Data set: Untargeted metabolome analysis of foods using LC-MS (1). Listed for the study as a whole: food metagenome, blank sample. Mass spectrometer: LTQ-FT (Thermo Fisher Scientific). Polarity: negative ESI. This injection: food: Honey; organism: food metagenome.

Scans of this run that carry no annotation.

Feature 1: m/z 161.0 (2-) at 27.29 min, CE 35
intense (above 20% of base peak): m/z 88.9	96.9	100.8	112.9	114.9	117.0	131.0	143.1
moderate (5-20%): m/z 58.8	82.8	84.7	98.8	124.9	133.1

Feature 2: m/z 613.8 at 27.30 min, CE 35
intense (above 20% of base peak): m/z 191.2	247.0	308.2	437.3	451.3	457.3	491.2	526.4	528.5	545.2	552.4	570.4	591.6	595.5

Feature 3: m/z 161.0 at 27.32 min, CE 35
intense (above 20% of base peak): m/z 70.9	73.1	88.9	96.9	100.9	113.0	131.0	132.3	143.0
moderate (5-20%): m/z 56.8	74.7	82.8	98.8	115.1

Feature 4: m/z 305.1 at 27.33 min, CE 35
intense (above 20% of base peak): m/z 113.0	124.9	143.0	159.0	160.9	179.0	197.1	215.0	245.0	259.1	275.0	287.0
moderate (5-20%): m/z 119.0	127.0

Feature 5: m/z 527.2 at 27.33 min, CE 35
intense (above 20% of base peak): m/z 213.2	347.2	407.3	509.3
moderate (5-20%): m/z 203.1	211.0	225.1	237.0	267.1	299.2	363.2	375.2	387.3	483.2

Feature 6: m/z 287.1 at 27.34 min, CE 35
intense (above 20% of base peak): m/z 125.0	143.0	161.0	167.0	179.0	191.1	197.0	269.2
moderate (5-20%): m/z 112.9	122.9	136.9	209.2	242.5	257.0

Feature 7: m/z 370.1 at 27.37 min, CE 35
intense (above 20% of base peak): m/z 323.1	324.2

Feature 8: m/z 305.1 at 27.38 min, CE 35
intense (above 20% of base peak): m/z 112.8	124.9	143.0	161.0	166.9	179.0	197.2	215.0	231.0	245.0	259.1	260.9	275.2	287.1

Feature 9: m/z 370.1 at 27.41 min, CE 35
intense (above 20% of base peak): m/z 323.2	324.1

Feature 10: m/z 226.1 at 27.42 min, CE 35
intense (above 20% of base peak): m/z 178.9	180.0
faint (below 5%): m/z 162.2	182.0

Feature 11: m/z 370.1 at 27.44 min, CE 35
intense (above 20% of base peak): m/z 323.1	324.1

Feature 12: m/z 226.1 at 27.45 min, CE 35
intense (above 20% of base peak): m/z 178.9	179.9
moderate (5-20%): m/z 182.0
faint (below 5%): m/z 154.2	161.0	166.0	180.9	195.9	208.1

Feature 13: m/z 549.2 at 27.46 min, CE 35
intense (above 20% of base peak): m/z 504.4
moderate (5-20%): m/z 370.1	460.2	503.4
faint (below 5%): m/z 342.1	344.5	394.2	420.2	486.0	520.3

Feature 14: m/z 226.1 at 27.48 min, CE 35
intense (above 20% of base peak): m/z 179.8
moderate (5-20%): m/z 182.0	208.0
faint (below 5%): m/z 198.0

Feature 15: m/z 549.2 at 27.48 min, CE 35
intense (above 20% of base peak): m/z 504.3
moderate (5-20%): m/z 370.1	388.3	490.1	503.2
faint (below 5%): m/z 310.2	347.2	383.3	394.1	454.5	460.1	486.1	506.1	532.3

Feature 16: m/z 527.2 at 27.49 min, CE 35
intense (above 20% of base peak): m/z 213.1	267.0	347.1	407.2	509.2
moderate (5-20%): m/z 195.1	200.9	203.0	225.1	237.2	365.3	375.2	467.2	483.3

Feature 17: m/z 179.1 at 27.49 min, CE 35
intense (above 20% of base peak): m/z 86.9	89.0	119.7	136.1	151.9	162.0	163.0
moderate (5-20%): m/z 87.9	90.0	113.0	114.0	118.6	144.1	150.1

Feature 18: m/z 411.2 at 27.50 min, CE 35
intense (above 20% of base peak): m/z 365.3
faint (below 5%): m/z 305.2	323.2	366.4

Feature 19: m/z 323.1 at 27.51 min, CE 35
intense (above 20% of base peak): m/z 100.9	113.0	143.0	161.0	203.1	233.0	277.1	305.1
moderate (5-20%): m/z 125.0	179.0	221.1	235.1	275.1	293.2

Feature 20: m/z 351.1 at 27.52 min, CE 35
intense (above 20% of base peak): m/z 305.1
moderate (5-20%): m/z 189.1
faint (below 5%): m/z 143.0	179.0	291.1	323.2

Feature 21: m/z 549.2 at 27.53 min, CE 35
intense (above 20% of base peak): m/z 370.1	503.5	504.3
moderate (5-20%): m/z 459.6
faint (below 5%): m/z 387.1	496.0	500.9	514.8	520.4	532.4

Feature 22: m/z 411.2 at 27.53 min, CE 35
intense (above 20% of base peak): m/z 365.2
faint (below 5%): m/z 392.6

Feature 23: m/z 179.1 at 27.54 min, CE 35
intense (above 20% of base peak): m/z 88.8	89.9	114.1	120.1	132.0	133.8	144.2	149.9	162.1
moderate (5-20%): m/z 59.0	75.1	102.1	124.1	151.9

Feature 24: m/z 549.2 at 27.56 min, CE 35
intense (above 20% of base peak): m/z 503.3

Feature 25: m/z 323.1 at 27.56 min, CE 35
intense (above 20% of base peak): m/z 101.0	112.9	143.0	160.9	179.0	233.1	277.1	305.2
moderate (5-20%): m/z 125.0	167.0	203.1	221.1	235.1	275.1

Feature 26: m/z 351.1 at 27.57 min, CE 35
intense (above 20% of base peak): m/z 305.1
moderate (5-20%): m/z 189.1
faint (below 5%): m/z 161.0	179.0	261.1	291.1	323.2

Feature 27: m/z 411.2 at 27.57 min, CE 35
intense (above 20% of base peak): m/z 365.2
faint (below 5%): m/z 161.1

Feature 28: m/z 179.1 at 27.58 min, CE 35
intense (above 20% of base peak): m/z 88.9	89.9	120.0	136.0	144.1	161.9	162.9
moderate (5-20%): m/z 72.0	107.1	116.1	118.8	152.0	153.2	164.9

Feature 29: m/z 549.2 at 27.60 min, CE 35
intense (above 20% of base peak): m/z 503.2
faint (below 5%): m/z 531.2

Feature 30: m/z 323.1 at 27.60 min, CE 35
intense (above 20% of base peak): m/z 100.9	112.9	143.0	161.0	233.1	277.1	305.2
moderate (5-20%): m/z 125.0	179.0	203.1	221.0	235.2	275.0	293.1

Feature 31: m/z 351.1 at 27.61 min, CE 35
intense (above 20% of base peak): m/z 305.0
moderate (5-20%): m/z 189.0	291.2
faint (below 5%): m/z 179.0	261.1

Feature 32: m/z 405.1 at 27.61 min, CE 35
intense (above 20% of base peak): m/z 179.1	225.1	289.8	359.3	361.1	387.2
moderate (5-20%): m/z 199.3	243.1	313.0	327.6	343.3	369.2	375.1	385.3

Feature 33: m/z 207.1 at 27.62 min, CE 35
intense (above 20% of base peak): m/z 143.0	161.0	163.0	179.0
moderate (5-20%): m/z 75.0	100.8	129.0	135.0	189.0
faint (below 5%): m/z 98.9	117.0	130.8	144.2	177.2

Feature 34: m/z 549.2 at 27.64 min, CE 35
intense (above 20% of base peak): m/z 503.3
faint (below 5%): m/z 459.2

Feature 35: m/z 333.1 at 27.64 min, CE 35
intense (above 20% of base peak): m/z 287.0
faint (below 5%): m/z 125.0	161.0	209.0	243.1	289.1

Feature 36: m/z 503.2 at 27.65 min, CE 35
intense (above 20% of base peak): m/z 160.9	179.0	221.1	262.9	323.1	341.2
moderate (5-20%): m/z 280.8	313.1	382.2	407.1	419.1	442.9	458.5	485.4

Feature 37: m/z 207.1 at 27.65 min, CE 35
intense (above 20% of base peak): m/z 128.9	135.0	161.1	163.0	178.8	189.0
moderate (5-20%): m/z 86.8	100.9	111.0	123.0	127.1	143.0	175.3	177.2

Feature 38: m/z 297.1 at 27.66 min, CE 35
intense (above 20% of base peak): m/z 179.0	251.1
moderate (5-20%): m/z 96.9	143.1	161.0	205.0	223.1	232.9	237.0	249.8	253.0	267.5	278.6	279.2

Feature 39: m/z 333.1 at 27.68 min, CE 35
intense (above 20% of base peak): m/z 287.2
moderate (5-20%): m/z 243.2	286.5
faint (below 5%): m/z 125.0	161.0	273.2	289.1

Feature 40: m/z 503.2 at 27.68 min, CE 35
intense (above 20% of base peak): m/z 179.0	323.2	341.1
moderate (5-20%): m/z 161.1	221.2	262.9	281.2	293.3	443.0	457.3	459.3	484.9
faint (below 5%): m/z 283.7	369.0

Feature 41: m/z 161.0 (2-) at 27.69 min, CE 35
intense (above 20% of base peak): m/z 84.8	97.1	100.8	113.0	114.9	117.0	131.0	142.9
moderate (5-20%): m/z 70.9	72.9	80.9	88.9	118.9	133.0

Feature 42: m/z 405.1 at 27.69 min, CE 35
intense (above 20% of base peak): m/z 225.0	290.4	359.1	387.3
moderate (5-20%): m/z 223.0	262.8	283.3	285.1	305.3	315.1	333.0	345.2	375.2	376.7

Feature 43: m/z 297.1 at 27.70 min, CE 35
intense (above 20% of base peak): m/z 179.0	251.1	279.1
moderate (5-20%): m/z 161.0	204.7	233.0
faint (below 5%): m/z 117.0	119.1	135.0	165.1	193.3	223.0	225.0	252.9

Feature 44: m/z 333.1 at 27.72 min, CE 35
intense (above 20% of base peak): m/z 287.1
moderate (5-20%): m/z 161.0	243.2
faint (below 5%): m/z 209.0

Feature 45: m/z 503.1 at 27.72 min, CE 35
intense (above 20% of base peak): m/z 161.0	179.0	323.1	341.3	412.6	485.2
moderate (5-20%): m/z 221.1	262.9	367.1	383.4	407.2	443.0	457.3	484.2

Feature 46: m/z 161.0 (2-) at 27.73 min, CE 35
intense (above 20% of base peak): m/z 72.9	82.9	89.0	97.0	100.8	113.0	129.0	130.9	133.1	143.0
moderate (5-20%): m/z 71.0	74.9	85.0	86.9

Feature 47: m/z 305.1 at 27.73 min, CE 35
intense (above 20% of base peak): m/z 100.9	113.0	125.0	143.0	161.0	178.9	185.1	215.0	245.1	259.1	261.1	275.1	287.1
moderate (5-20%): m/z 126.9

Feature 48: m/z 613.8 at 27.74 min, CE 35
intense (above 20% of base peak): m/z 289.0	407.1	451.3	488.1	507.1	510.1	545.4	553.6	595.3	596.1
moderate (5-20%): m/z 330.2	469.4	569.2	593.2

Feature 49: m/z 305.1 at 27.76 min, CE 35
intense (above 20% of base peak): m/z 112.9	124.9	142.9	155.0	161.0	179.0	215.1	259.1	275.1	287.1
moderate (5-20%): m/z 139.0	158.9	197.0	245.0

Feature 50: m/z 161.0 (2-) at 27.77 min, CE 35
intense (above 20% of base peak): m/z 85.0	88.9	100.9	113.0	116.9	131.0	143.0
moderate (5-20%): m/z 75.1	82.9	86.9	97.1	99.0	114.9	133.0

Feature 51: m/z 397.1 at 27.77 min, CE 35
intense (above 20% of base peak): m/z 323.1	351.1
moderate (5-20%): m/z 235.3	301.0	307.2	337.2	369.0
faint (below 5%): m/z 217.3	233.2	263.1

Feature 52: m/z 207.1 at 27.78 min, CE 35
intense (above 20% of base peak): m/z 104.8	124.9	128.9	161.0	163.0	177.0	179.1
moderate (5-20%): m/z 85.0	86.9	100.7	112.9	135.1	143.0	188.8

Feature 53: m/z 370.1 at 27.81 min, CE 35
intense (above 20% of base peak): m/z 323.1	324.1

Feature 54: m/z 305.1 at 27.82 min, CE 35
intense (above 20% of base peak): m/z 112.8	125.0	143.0	160.9	178.9	185.0	197.0	215.1	245.1	259.1	261.1	274.9	277.1	287.1

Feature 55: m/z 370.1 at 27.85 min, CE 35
intense (above 20% of base peak): m/z 323.1	324.1

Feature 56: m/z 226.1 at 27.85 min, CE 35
intense (above 20% of base peak): m/z 178.9	180.0	182.1
faint (below 5%): m/z 198.1

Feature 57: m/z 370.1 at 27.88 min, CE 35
intense (above 20% of base peak): m/z 323.2	324.1

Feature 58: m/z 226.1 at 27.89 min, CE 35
intense (above 20% of base peak): m/z 178.8	180.0	182.1
moderate (5-20%): m/z 181.0
faint (below 5%): m/z 120.0	196.1	208.0

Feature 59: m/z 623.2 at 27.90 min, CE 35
intense (above 20% of base peak): m/z 461.3
faint (below 5%): m/z 485.2

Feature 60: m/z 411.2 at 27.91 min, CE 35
intense (above 20% of base peak): m/z 365.2

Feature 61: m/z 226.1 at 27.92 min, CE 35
intense (above 20% of base peak): m/z 179.0	180.0	182.2
moderate (5-20%): m/z 181.1	207.9
faint (below 5%): m/z 172.4	183.1

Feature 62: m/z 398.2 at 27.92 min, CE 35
intense (above 20% of base peak): m/z 218.2	324.2	352.0
moderate (5-20%): m/z 144.0	307.9	323.0	354.2	380.2
faint (below 5%): m/z 228.2	233.0	284.1	322.2

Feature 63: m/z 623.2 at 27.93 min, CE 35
intense (above 20% of base peak): m/z 461.2
faint (below 5%): m/z 383.2	485.3

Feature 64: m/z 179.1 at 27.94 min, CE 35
intense (above 20% of base peak): m/z 87.9	89.0	89.9	101.9	119.8	144.1	162.0
moderate (5-20%): m/z 71.0	107.1	118.9	132.1	152.0	163.1	165.1

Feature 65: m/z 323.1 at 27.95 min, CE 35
intense (above 20% of base peak): m/z 101.0	113.0	143.0	161.0	179.0	233.1	277.2	305.2
moderate (5-20%): m/z 124.9	203.1	221.0	235.1	263.1	275.1

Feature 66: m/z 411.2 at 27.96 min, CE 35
intense (above 20% of base peak): m/z 365.2

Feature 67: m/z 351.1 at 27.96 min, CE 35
intense (above 20% of base peak): m/z 305.1
moderate (5-20%): m/z 189.1	291.2
faint (below 5%): m/z 143.0	179.0	261.2	323.2

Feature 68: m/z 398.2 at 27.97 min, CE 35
intense (above 20% of base peak): m/z 218.2	324.2	352.1
moderate (5-20%): m/z 307.5
faint (below 5%): m/z 285.6	308.4	323.1	336.3	338.4	353.1	361.1	367.7	368.7	380.2

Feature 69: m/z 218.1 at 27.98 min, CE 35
intense (above 20% of base peak): m/z 88.0
moderate (5-20%): m/z 146.1

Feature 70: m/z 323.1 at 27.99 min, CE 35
intense (above 20% of base peak): m/z 112.9	143.0	161.0	233.1	277.2	305.1
moderate (5-20%): m/z 101.0	130.9	179.0	203.0	221.0	263.1	275.1	293.2

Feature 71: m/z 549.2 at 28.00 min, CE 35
intense (above 20% of base peak): m/z 503.3

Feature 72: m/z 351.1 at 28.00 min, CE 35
intense (above 20% of base peak): m/z 305.0
moderate (5-20%): m/z 189.0	291.2
faint (below 5%): m/z 171.0	261.1	323.2

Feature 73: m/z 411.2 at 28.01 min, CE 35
intense (above 20% of base peak): m/z 365.2

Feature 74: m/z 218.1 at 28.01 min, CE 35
intense (above 20% of base peak): m/z 87.9
moderate (5-20%): m/z 146.0
faint (below 5%): m/z 174.1

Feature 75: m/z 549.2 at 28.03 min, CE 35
intense (above 20% of base peak): m/z 503.3

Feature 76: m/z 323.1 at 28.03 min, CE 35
intense (above 20% of base peak): m/z 100.9	113.0	143.0	161.0	178.9	233.1	277.1	305.1
moderate (5-20%): m/z 118.9	203.1	221.0	235.1	275.1	293.1

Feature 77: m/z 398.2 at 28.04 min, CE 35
intense (above 20% of base peak): m/z 218.2	323.9
moderate (5-20%): m/z 249.1	351.9	380.2
faint (below 5%): m/z 174.1	290.0	324.6	352.5

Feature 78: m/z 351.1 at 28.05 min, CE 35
intense (above 20% of base peak): m/z 305.1
moderate (5-20%): m/z 189.0	291.1
faint (below 5%): m/z 143.0	171.0	179.1	261.1	323.2

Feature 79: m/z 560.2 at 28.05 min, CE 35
intense (above 20% of base peak): m/z 218.1
moderate (5-20%): m/z 470.3	541.8
faint (below 5%): m/z 161.1	242.0	340.9	352.2	398.2	440.3	500.7	516.3	530.2	542.5

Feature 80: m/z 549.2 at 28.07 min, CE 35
intense (above 20% of base peak): m/z 503.3

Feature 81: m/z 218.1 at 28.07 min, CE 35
intense (above 20% of base peak): m/z 87.9
moderate (5-20%): m/z 146.1

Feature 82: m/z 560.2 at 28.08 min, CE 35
intense (above 20% of base peak): m/z 218.1
moderate (5-20%): m/z 470.4	542.7
faint (below 5%): m/z 269.0	341.3	380.3	398.1	416.5	440.2	482.3	486.0	516.5	524.2	532.2

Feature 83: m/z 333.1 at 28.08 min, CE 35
intense (above 20% of base peak): m/z 243.1	287.1
moderate (5-20%): m/z 199.1	289.2
faint (below 5%): m/z 161.0	209.0

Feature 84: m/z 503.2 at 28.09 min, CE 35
intense (above 20% of base peak): m/z 161.0	178.9	221.0	323.1	341.2	485.2
moderate (5-20%): m/z 280.9	367.4	383.2	407.2	412.9	425.0	455.3	457.2

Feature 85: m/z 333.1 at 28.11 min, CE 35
intense (above 20% of base peak): m/z 243.0	287.1
moderate (5-20%): m/z 199.1	286.5	289.2
faint (below 5%): m/z 315.2

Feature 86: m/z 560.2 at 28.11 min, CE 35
intense (above 20% of base peak): m/z 218.2
moderate (5-20%): m/z 440.3	470.2
faint (below 5%): m/z 235.0	341.1	350.3	380.0	382.0	395.3	472.4	500.2	516.4	538.3	543.2

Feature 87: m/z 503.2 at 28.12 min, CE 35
intense (above 20% of base peak): m/z 161.0	179.0	221.1	323.1	341.2
moderate (5-20%): m/z 262.9	281.0	407.2	412.3	413.3	457.2	458.3	459.4	485.1

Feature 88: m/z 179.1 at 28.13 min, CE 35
intense (above 20% of base peak): m/z 89.0	109.0	119.1	136.0	143.9	162.0	162.8
moderate (5-20%): m/z 88.4	89.9	90.5	101.9	130.7	151.0	151.9

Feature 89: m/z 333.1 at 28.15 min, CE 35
intense (above 20% of base peak): m/z 243.1	287.0
moderate (5-20%): m/z 161.0	199.1	209.1	289.1

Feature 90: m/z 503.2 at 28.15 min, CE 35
intense (above 20% of base peak): m/z 160.8	179.0	221.1	280.8	323.2	413.2
moderate (5-20%): m/z 263.1	340.6	341.4	361.5	383.4	443.1	457.1	485.4

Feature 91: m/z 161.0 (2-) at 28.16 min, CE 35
intense (above 20% of base peak): m/z 88.9	100.9	113.0	131.0	143.0
moderate (5-20%): m/z 70.9	73.0	83.0	85.0	97.1	99.1	117.0
faint (below 5%): m/z 74.4	115.0
